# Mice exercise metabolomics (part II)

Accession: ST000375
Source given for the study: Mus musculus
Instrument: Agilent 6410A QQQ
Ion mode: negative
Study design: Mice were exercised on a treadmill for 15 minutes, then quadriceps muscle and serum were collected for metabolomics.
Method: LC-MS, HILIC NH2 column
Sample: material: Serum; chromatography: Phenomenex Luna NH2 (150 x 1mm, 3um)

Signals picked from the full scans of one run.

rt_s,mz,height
1015,170.903,4.8e3
1029,78.961,7.0e3
1029,134.927,5.2e3
1036,174.948,2.1e4
1037,334.879,7.5e3
1037,504.768,4.3e3
1038,466.812,1.3e4
1038,254.914,9.2e3
1038,198.919,4.1e3
1040,96.971,1.4e4
1041,700.721,5.5e3
1041,452.805,4.0e3
1042,232.903,4.0e4
1042,216.929,8.9e3
1042,214.893,8.1e3
1042,450.838,4.7e3
1043,428.856,1.5e4
1043,564.789,1.2e4
1043,314.898,7.8e3
1044,194.947,4.6e4
1044,176.937,3.9e4
1046,368.835,1.0e4
1047,330.880,3.3e4
1048,352.861,4.5e3
1049,234.910,6.7e3
1049,602.745,5.3e3
1053,236.904,1.1e4
1059,611.146,5.5e4
1059,558.065,1.0e4
1059,649.101,7.8e3
1061,497.984,4.0e3
1062,362.052,5.5e4
1062,134.898,1.0e4
1063,194.908,7.4e3
1063,573.291,4.2e3
1064,601.323,1.2e4
1064,587.308,6.7e3
1064,400.006,4.2e3
1068,247.043,6.8e3
1069,286.914,5.8e3
